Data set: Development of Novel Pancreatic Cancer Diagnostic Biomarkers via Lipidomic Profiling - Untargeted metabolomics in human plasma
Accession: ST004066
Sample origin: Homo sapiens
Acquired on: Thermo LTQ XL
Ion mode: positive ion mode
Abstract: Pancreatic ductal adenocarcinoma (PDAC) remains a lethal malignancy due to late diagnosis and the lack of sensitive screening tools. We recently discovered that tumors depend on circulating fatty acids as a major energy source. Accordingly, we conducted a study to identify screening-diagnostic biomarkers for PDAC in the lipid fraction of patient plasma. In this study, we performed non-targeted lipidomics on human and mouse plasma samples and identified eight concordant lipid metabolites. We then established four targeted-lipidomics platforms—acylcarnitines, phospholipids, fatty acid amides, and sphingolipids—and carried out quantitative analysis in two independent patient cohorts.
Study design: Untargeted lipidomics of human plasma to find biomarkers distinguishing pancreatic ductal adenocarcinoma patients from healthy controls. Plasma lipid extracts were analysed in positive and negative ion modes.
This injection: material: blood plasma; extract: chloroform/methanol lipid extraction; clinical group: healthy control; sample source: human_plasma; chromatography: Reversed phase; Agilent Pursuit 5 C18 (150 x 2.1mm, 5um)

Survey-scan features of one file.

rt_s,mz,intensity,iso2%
303,312.325,8.1e5,-
305,199.168,4.5e5,-
307,407.384,2.0e6,-
308,360.322,3.5e6,-
309,338.340,1.5e7,-
309,323.233,1.1e6,-
310,435.358,1.3e7,-
310,457.340,2.3e6,-
310,98.984,7.8e5,-
314,340.356,6.5e6,-
314,301.140,4.1e6,-
315,205.085,1.3e6,-
315,366.321,1.2e6,-
315,391.283,1.1e6,-
316,284.293,2.4e7,-
316,280.161,1.1e6,-
317,149.023,7.3e5,-
319,298.309,8.4e5,-
321,340.320,6.8e5,-
321,199.168,4.2e5,-
324,302.143,6.5e5,-
328,195.035,4.8e5,-
330,400.340,9.1e5,-
331,308.293,1.1e6,-
331,157.083,4.0e5,-
332,281.171,8.5e5,-
334,243.287,1.1e6,-
335,429.371,1.0e6,-
336,242.283,6.4e6,-
340,209.051,5.1e5,-
343,675.541,1.7e6,-
344,536.429,4.2e5,-
346,258.278,2.6e7,-
349,701.556,2.6e6,-
350,442.352,2.3e6,-
355,426.356,9.9e5,-
355,149.023,4.9e5,-
355,302.143,4.8e5,-
355,536.429,4.7e5,-
359,689.557,9.1e5,-
363,368.351,5.1e5,-
363,157.083,3.8e5,-
363,756.551,3.7e5,-
364,185.092,4.3e5,-
366,143.045,2.9e5,-
367,780.552,4.0e5,-
368,135.101,2.4e5,-
370,494.564,2.4e5,-
372,782.566,3.7e5,-
373,104.114,2.3e5,-
374,663.450,3.1e5,-
376,703.572,2.9e6,10
381,806.566,4.7e5,-
384,259.189,3.5e5,-
384,494.563,2.3e5,-
384,729.587,1.9e5,-
385,379.352,3.3e6,-
386,782.567,7.4e5,-
395,758.566,9.3e5,11
401,785.586,1.9e5,-
402,258.278,3.6e6,-
403,209.051,3.7e5,-
403,272.294,3.6e5,-
403,195.035,2.8e5,-
403,185.092,4.9e5,-
404,143.045,3.3e5,-
404,429.371,2.3e5,-
405,766.571,2.0e5,-
409,452.480,2.6e5,-
410,279.158,2.6e6,-
410,301.140,2.4e6,-
410,259.189,7.9e5,-
410,205.085,5.0e5,-
410,281.171,4.9e5,-
411,784.581,8.5e5,-
411,792.586,4.5e5,-
413,742.571,1.6e6,-
413,369.350,3.8e5,-
415,768.587,1.8e6,-
417,259.200,6.4e5,-
417,794.602,6.3e5,-
418,83.046,6.4e5,-
419,185.092,3.8e5,-
419,143.045,2.5e5,-
420,731.603,4.2e5,-
427,760.583,8.9e5,12
432,810.597,5.8e5,-
434,811.601,3.0e5,-
435,259.189,4.4e5,-
435,205.085,1.7e5,-
435,280.161,1.4e5,-
436,135.101,1.4e5,-
438,786.598,8.7e5,-
439,157.061,1.3e5,-
440,143.045,3.1e5,-
440,115.014,1.4e5,-
450,157.083,3.3e5,-
450,272.293,5.0e5,-
450,302.143,4.2e5,-
450,259.281,3.4e5,-
